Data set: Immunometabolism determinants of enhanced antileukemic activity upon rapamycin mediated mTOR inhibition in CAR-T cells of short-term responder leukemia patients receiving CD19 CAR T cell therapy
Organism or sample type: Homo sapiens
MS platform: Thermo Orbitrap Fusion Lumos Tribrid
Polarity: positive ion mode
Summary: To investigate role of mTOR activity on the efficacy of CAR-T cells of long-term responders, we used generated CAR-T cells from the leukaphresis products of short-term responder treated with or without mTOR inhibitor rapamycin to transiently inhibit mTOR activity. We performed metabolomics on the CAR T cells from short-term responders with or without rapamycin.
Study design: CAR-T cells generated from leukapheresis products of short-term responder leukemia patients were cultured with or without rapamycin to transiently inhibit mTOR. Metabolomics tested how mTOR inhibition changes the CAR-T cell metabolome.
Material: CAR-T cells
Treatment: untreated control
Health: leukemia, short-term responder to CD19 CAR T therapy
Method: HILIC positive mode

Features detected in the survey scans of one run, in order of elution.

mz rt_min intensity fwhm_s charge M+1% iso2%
97.076 2.25 6.0e5 7 - - -
139.123 2.26 8.2e5 3 - - -
81.045 2.26 6.8e5 3 - - -
432.280 2.26 3.5e5 6 - - -
210.009 2.26 4.0e5 209 - - -
271.014 2.27 7.3e5 199 - - -
144.988 2.27 4.5e5 6 - - -
144.988 2.27 4.0e5 15 - - -
144.975 2.27 3.1e5 5 - - -
187.957 2.27 2.1e5 3 - - -
144.993 2.27 1.6e5 10 - - -
81.045 2.28 6.9e5 6 - - -
504.041 2.29 1.2e5 33 - - -
100.076 2.30 7.4e5 3 - - -
121.084 2.30 2.5e5 19 - - -
231.124 2.30 1.5e5 61 - - -
139.123 2.31 8.3e5 4 - - -
476.306 2.31 2.3e5 8 - - -
230.004 2.32 2.4e5 46 - - -
254.024 2.32 1.7e5 14 - - -
310.918 2.32 1.2e5 66 - - -
214.988 2.33 1.4e5 65 - - -
130.065 2.33 1.3e5 42 - - -
629.195 2.34 1.2e5 68 - - -
144.988 2.35 4.3e5 24 - - -
550.629 2.36 1.0e6 7 1 48 11
97.076 2.37 5.7e5 3 - - -
168.983 2.38 2.7e5 160 - - -
102.122 2.38 2.0e5 4 - - -
218.154 2.38 1.2e5 30 - - -
139.988 2.38 1.2e5 73 - - -
701.559 2.39 2.7e5 23 - - -
522.597 2.40 1.5e5 9 - - -
520.332 2.41 1.7e5 6 - - -
144.990 2.42 3.8e5 4 - - -
235.913 2.42 3.2e5 46 - - -
548.327 2.43 1.4e5 60 - - -
154.123 2.43 1.2e5 25 - - -
805.548 2.44 1.9e5 28 - - -
181.033 2.44 1.3e5 9 - - -
380.228 2.44 1.2e5 24 - - -
100.076 2.45 6.9e5 9 - - -
81.045 2.45 6.7e5 4 - - -
397.963 2.46 2.0e5 52 - - -
156.113 2.47 6.0e5 78 - - -
811.668 2.47 1.3e5 25 - - -
102.131 2.48 4.9e5 20 - - -
354.337 2.50 1.4e5 13 - - -
321.315 2.51 1.1e5 24 - - -
97.076 2.52 6.7e5 6 - - -
81.045 2.52 6.6e5 4 - - -
156.138 2.52 2.5e5 16 - - -
781.548 2.52 1.5e5 10 - - -
293.175 2.52 1.3e5 19 - - -
102.123 2.53 2.3e5 4 - - -
174.149 2.54 8.2e5 15 1 13 -
214.142 2.54 1.8e5 4 - - -
178.288 2.54 1.7e5 3 - - -
121.966 2.55 1.4e6 18 - - -
100.076 2.56 6.7e5 6 - - -
207.124 2.56 4.4e5 214 - - -
126.066 2.57 1.3e5 19 - - -
807.564 2.58 1.9e5 20 - - -
139.123 2.60 7.8e5 23 - - -
378.212 2.60 1.3e5 21 - - -
172.133 2.60 1.2e5 52 - - -
81.045 2.61 6.7e5 9 - - -
96.044 2.61 1.5e5 101 - - -
152.107 2.61 1.4e5 9 - - -
99.055 2.62 3.3e5 110 - - -
809.582 2.62 1.5e5 27 - - -
211.997 2.62 1.2e5 5 - - -
144.975 2.64 2.6e5 9 - - -
757.549 2.64 1.8e5 17 - - -
134.060 2.67 3.0e5 15 - - -
124.076 2.67 2.4e5 92 - - -
759.565 2.69 6.7e5 31 - - -
233.915 2.70 4.2e5 12 - - -
144.988 2.70 4.1e5 29 - - -
731.533 2.70 1.3e5 25 - - -
100.076 2.71 6.7e5 8 - - -
293.223 2.71 1.2e5 42 - - -
298.097 2.71 1.5e6 11 1 11 -
124.087 2.71 1.4e6 4 - - -
152.071 2.71 1.0e6 17 1 12 -
81.045 2.71 8.0e5 3 - - -
193.006 2.71 1.7e5 17 - - -
649.466 2.71 1.3e5 13 - - -
165.091 2.72 1.3e5 69 - - -
368.425 2.74 2.6e5 13 1 38 -
139.123 2.75 8.6e5 9 - - -
321.315 2.75 1.6e5 16 - - -
136.112 2.76 1.8e5 12 - - -
151.979 2.77 1.2e5 15 - - -
121.966 2.78 1.3e6 5 - - -
763.566 2.79 1.2e5 21 - - -
209.158 2.80 2.2e5 12 - - -
702.213 2.80 1.5e5 50 - - -
141.091 2.80 1.2e5 36 - - -
97.076 2.81 7.0e5 8 - - -
630.553 2.82 1.3e5 21 - - -
144.976 2.83 2.9e5 19 - - -
157.170 2.84 3.2e5 98 - - -
604.538 2.85 2.2e5 19 - - -
655.566 2.85 1.2e5 18 - - -
157.974 2.85 1.2e5 21 - - -
304.300 2.86 1.2e5 6 - - -
312.363 2.87 2.4e5 6 - - -
233.994 2.87 1.4e5 10 - - -
105.954 2.89 6.9e5 41 - - -
123.964 2.89 6.8e5 47 - - -
179.035 2.89 2.8e5 12 - - -
147.977 2.89 2.2e5 12 - - -
181.033 2.89 1.6e5 14 - - -
164.007 2.89 1.5e5 48 - - -
103.134 2.89 1.2e5 8 - - -
140.082 2.91 1.5e5 14 - - -
100.076 2.92 6.3e5 4 - - -
603.535 2.92 4.9e5 28 - - -
777.562 2.92 2.1e5 8 - - -
271.025 2.92 1.6e5 12 - - -
507.301 2.92 1.6e5 6 - - -
81.045 2.93 7.1e5 8 - - -
254.175 2.93 1.4e5 27 - - -
144.989 2.94 4.5e5 10 - - -
316.321 2.94 1.5e5 11 - - -
144.988 2.95 3.4e5 14 - - -
778.572 2.95 2.5e5 10 - - -
284.331 2.95 1.6e5 11 - - -
591.535 2.96 1.7e5 16 - - -
794.592 2.96 1.5e5 5 - - -
139.123 2.97 7.1e5 9 - - -
169.966 2.97 1.9e5 72 - - -
218.211 2.97 1.4e5 22 - - -
253.021 2.98 1.0e6 214 - - -
131.162 2.98 2.8e5 88 - - -
221.092 2.98 2.5e5 28 - - -
575.503 2.98 1.8e5 12 - - -
753.561 2.98 2.2e5 21 - - -
780.579 2.98 1.6e5 20 - - -
196.181 2.98 1.2e5 9 - - -
247.094 2.99 7.1e5 28 - - -
579.526 2.99 1.8e5 13 - - -
110.060 2.99 1.3e5 48 - - -
75.055 2.99 1.3e5 57 - - -
373.098 2.99 1.2e5 37 - - -
81.045 3.00 7.2e5 8 - - -
146.060 3.00 1.8e5 35 - - -
227.128 3.00 1.2e5 28 - - -
117.102 3.00 1.2e5 15 - - -
750.542 3.01 5.0e5 14 1 46 -
107.049 3.01 4.2e5 20 - - -
130.086 3.01 3.3e5 17 - - -
748.527 3.01 2.9e5 10 - - -
399.251 3.01 2.3e5 72 - - -
254.024 3.01 1.6e5 33 - - -
210.113 3.01 1.2e5 14 - - -
282.279 3.02 2.5e5 90 - - -
752.557 3.03 5.0e5 18 - - -
137.079 3.03 4.8e5 10 - - -
766.559 3.03 3.4e5 10 1 41 -
749.531 3.03 2.9e5 9 - - -
339.289 3.03 1.7e5 13 - - -
507.301 3.03 1.2e5 30 - - -
473.265 3.03 1.2e5 5 - - -
151.112 3.04 1.4e5 39 - - -
121.966 3.05 1.2e6 8 - - -
144.975 3.05 2.8e5 3 - - -
102.123 3.05 2.3e5 9 - - -
754.572 3.05 1.6e5 16 - - -
178.288 3.05 1.5e5 5 - - -
103.134 3.05 1.4e5 4 - - -
102.134 3.05 1.2e5 13 - - -
104.134 3.05 1.2e5 54 - - -
274.165 3.07 1.2e5 95 - - -
321.315 3.08 1.3e5 3 - - -
724.527 3.09 6.5e5 14 1 42 -
288.290 3.11 4.3e5 13 1 28 -
100.076 3.12 6.4e5 6 - - -
148.097 3.12 6.0e5 95 - - -
270.243 3.12 1.5e5 21 - - -
205.170 3.12 1.2e5 32 - - -
731.606 3.12 1.2e5 23 - - -
706.592 3.13 2.7e5 10 - - -
356.068 3.13 2.3e5 28 - - -
97.076 3.14 7.0e5 8 - - -
81.045 3.14 6.8e5 3 - - -
175.087 3.14 1.5e5 34 - - -
121.966 3.15 1.2e6 6 - - -
339.184 3.15 1.7e5 10 - - -
726.540 3.15 1.5e5 16 - - -
212.991 3.15 1.4e5 16 - - -
250.180 3.17 1.2e5 12 - - -
84.044 3.18 1.2e5 13 - - -
811.668 3.19 1.2e5 24 - - -
170.118 3.20 2.7e5 212 - - -
193.163 3.20 2.5e5 19 - - -
144.975 3.20 2.2e5 3 - - -
284.331 3.20 1.3e5 3 - - -
768.553 3.22 6.4e5 16 1 50 27
792.552 3.22 2.0e5 15 - - -
794.567 3.22 1.8e5 13 1 48 -
137.107 3.22 1.2e5 10 - - -
250.025 3.23 5.6e5 221 - - -
681.484 3.23 2.1e5 29 - - -
174.149 3.24 2.2e5 16 - - -
147.055 3.24 1.9e5 65 - - -
103.955 3.26 1.2e6 13 - - -
97.076 3.26 6.8e5 9 - - -
702.542 3.26 2.0e5 11 - - -
140.002 3.26 1.3e5 5 - - -
766.537 3.26 2.3e5 14 - - -
139.050 3.26 1.5e5 13 - - -
423.275 3.28 1.6e5 12 - - -
186.993 3.28 1.4e5 12 - - -
198.185 3.28 1.3e5 39 - - -
231.124 3.29 1.2e5 67 - - -
731.606 3.30 1.3e5 8 - - -
794.605 3.31 1.4e5 16 - - -
167.107 3.31 1.2e5 58 - - -
94.065 3.32 1.2e5 31 - - -
181.134 3.32 1.2e5 16 - - -
162.969 3.33 1.3e5 63 - - -
378.212 3.33 1.2e5 24 - - -
796.621 3.34 1.4e5 17 - - -
740.523 3.34 1.3e5 17 - - -
832.585 3.34 1.3e5 11 - - -
416.215 3.34 1.3e5 29 - - -
97.076 3.35 6.6e5 4 - - -
355.063 3.35 4.5e5 20 - - -
167.093 3.35 2.5e5 12 - - -
834.600 3.35 1.8e5 19 - - -
258.279 3.35 1.6e5 10 - - -
772.583 3.35 1.4e5 21 - - -
154.086 3.35 1.3e5 81 - - -
144.989 3.36 5.1e5 23 - - -
144.986 3.36 3.8e5 13 - - -
383.174 3.37 1.9e5 12 - - -
81.045 3.38 7.7e5 5 - - -
102.122 3.38 2.1e5 5 - - -
836.615 3.38 1.7e5 24 - - -
172.133 3.39 1.2e5 18 - - -
153.139 3.40 1.5e5 41 - - -
808.584 3.41 5.3e5 16 1 52 -
629.195 3.43 1.2e5 50 - - -
178.071 3.44 3.6e5 40 - - -
141.091 3.44 1.2e5 78 - - -
810.600 3.45 6.2e5 20 1 53 -
105.953 3.45 5.9e5 21 - - -
164.007 3.45 1.7e5 13 - - -
210.160 3.45 1.4e5 53 - - -
253.191 3.45 1.2e5 27 - - -
97.076 3.46 6.2e5 3 - - -
806.569 3.46 1.6e5 9 - - -
610.184 3.46 1.2e5 50 - - -
184.108 3.46 1.2e5 20 - - -
102.131 3.47 9.1e5 69 - - -
744.553 3.47 4.8e5 16 1 49 -
768.590 3.47 2.1e5 18 - - -
139.123 3.48 6.6e5 10 - - -
396.979 3.48 1.3e5 63 - - -
173.071 3.49 1.3e5 86 - - -
218.093 3.50 6.8e5 78 - - -
81.045 3.51 8.0e5 6 - - -
653.550 3.51 1.5e5 42 - - -
772.621 3.51 1.2e5 19 - - -
121.966 3.51 1.2e6 3 - - -
100.076 3.51 7.3e5 7 - - -
812.614 3.51 3.7e5 17 1 48 -
145.076 3.51 2.4e5 21 - - -
814.631 3.52 3.3e5 18 - - -
769.594 3.52 1.4e5 11 - - -
203.995 3.52 1.2e5 28 - - -
782.569 3.53 6.3e5 14 - - -
655.565 3.53 1.7e5 35 - - -
348.202 3.53 1.2e5 6 - - -
199.180 3.54 1.6e5 24 - - -
102.122 3.56 2.4e5 2 - - -
312.362 3.56 1.2e5 4 - - -
815.634 3.57 2.2e5 12 - - -
144.985 3.58 4.6e5 10 - - -
783.572 3.58 3.3e5 15 - - -
102.124 3.58 1.8e5 3 - - -
304.176 3.58 1.4e5 50 - - -
100.076 3.59 7.3e5 7 - - -
651.535 3.59 1.9e5 23 - - -
139.123 3.60 7.6e5 6 - - -
360.363 3.60 1.5e5 176 - - -
160.060 3.60 1.2e5 54 - - -
718.537 3.61 2.3e5 18 1 54 -
416.215 3.61 1.3e5 13 - - -
100.112 3.61 1.2e5 10 - - -
94.065 3.61 1.2e5 67 - - -
789.619 3.62 5.0e5 15 - - -
337.143 3.62 1.8e5 52 - - -
744.590 3.62 1.7e5 24 - - -
630.553 3.62 1.6e5 44 - - -
800.616 3.62 1.3e5 14 - - -
211.083 3.62 1.2e5 11 - - -
214.144 3.62 1.2e5 20 - - -
121.966 3.65 1.4e6 5 - - -
190.097 3.65 1.3e5 24 - - -
467.301 3.66 1.3e5 7 - - -
144.988 3.67 4.5e5 20 - - -
144.994 3.67 1.2e5 5 - - -
788.614 3.68 1.0e6 18 - - -
787.604 3.68 9.6e5 18 - - -
127.087 3.68 6.0e5 40 - - -
790.623 3.68 1.5e5 18 - - -
74.098 3.68 1.3e5 4 - - -
784.584 3.69 5.2e5 20 1 54 -
378.212 3.69 1.2e5 17 - - -
139.123 3.71 7.5e5 8 - - -
100.076 3.71 7.2e5 13 - - -
280.191 3.72 1.6e5 24 - - -
810.562 3.72 1.2e5 35 - - -
121.966 3.74 1.2e6 3 - - -
141.066 3.74 3.3e5 71 - - -
774.599 3.75 2.4e5 13 1 53 -
81.045 3.77 7.1e5 3 - - -
746.606 3.77 5.7e5 17 - - -
290.269 3.77 2.2e5 51 - - -
244.264 3.77 1.7e5 13 - - -
772.584 3.77 1.4e5 17 - - -
812.576 3.77 1.3e5 12 - - -
168.138 3.77 1.2e5 17 - - -
211.993 3.77 4.1e5 192 - - -
718.574 3.78 3.2e5 24 - - -
632.569 3.78 1.3e5 4 - - -
229.199 3.78 1.2e5 5 - - -
512.416 3.79 1.2e5 12 - - -
121.966 3.80 1.3e6 3 - - -
747.609 3.80 2.9e5 19 - - -
144.975 3.80 2.4e5 12 - - -
81.045 3.81 7.3e5 4 - - -
131.962 3.81 1.3e5 6 - - -
144.987 3.82 5.2e5 8 - - -
629.550 3.82 3.3e5 43 - - -
178.288 3.82 2.6e5 4 - - -
449.149 3.82 2.2e5 11 - - -
195.138 3.82 1.4e5 58 - - -
181.033 3.82 1.2e5 51 - - -
758.569 3.83 7.3e5 20 - - -
628.538 3.83 1.5e5 9 - - -
373.098 3.83 1.3e5 25 - - -
719.577 3.84 1.6e5 24 - - -
466.175 3.84 1.5e5 19 - - -
72.081 3.84 1.4e5 21 - - -
144.975 3.85 2.7e5 6 - - -
334.186 3.85 1.3e5 55 - - -
268.999 3.85 1.3e5 12 - - -
81.045 3.87 8.1e5 6 - - -
139.123 3.87 7.6e5 9 - - -
230.140 3.87 3.6e5 224 - - -
631.565 3.88 2.3e5 34 - - -
203.220 3.88 1.5e5 9 - - -
702.214 3.88 1.4e5 33 - - -
302.306 3.88 1.2e5 52 - - -
127.087 3.89 7.0e5 20 - - -
103.134 3.89 1.5e5 17 - - -
104.134 3.89 1.2e5 16 - - -
101.071 3.90 1.4e5 23 - - -
251.078 3.91 3.2e5 13 - - -
432.280 3.91 1.2e5 9 - - -
295.227 3.91 1.2e5 11 - - -
689.559 3.92 1.2e5 48 - - -
732.553 3.93 1.1e6 21 - - -
100.076 3.94 7.5e5 6 - - -
148.097 3.94 5.5e5 2 - - -
627.534 3.94 2.7e5 93 - - -
380.228 3.94 1.3e5 12 - - -
99.055 3.95 4.4e5 11 - - -
780.575 3.95 2.3e5 37 - - -
720.589 3.96 2.7e5 17 - - -
432.238 3.96 1.4e5 18 - - -
112.051 3.97 3.8e5 119 - - -
112.076 3.97 1.2e5 6 - - -
270.243 3.97 1.2e5 73 - - -
733.557 3.98 4.9e5 20 - - -
113.071 3.98 4.3e5 47 - - -
148.097 3.99 5.6e5 6 - - -
156.113 3.99 5.4e5 121 - - -
164.007 3.99 1.3e5 9 - - -
721.593 3.99 1.2e5 16 - - -
763.567 4.00 2.7e5 37 - - -
178.287 4.00 1.6e5 3 - - -
103.955 4.01 1.5e6 47 - - -
105.953 4.01 6.4e5 31 - - -
736.576 4.01 1.2e5 23 - - -
144.994 4.01 1.2e5 9 - - -
100.076 4.02 6.7e5 2 - - -
102.124 4.02 2.4e5 10 - - -
81.045 4.03 7.2e5 7 - - -
169.097 4.03 1.7e5 51 - - -
735.572 4.04 5.0e5 20 - - -
762.563 4.05 4.3e5 46 - - -
629.195 4.07 1.4e5 12 - - -
734.569 4.08 1.2e6 18 - - -
97.076 4.08 5.9e5 3 - - -
121.966 4.09 1.4e6 3 - - -
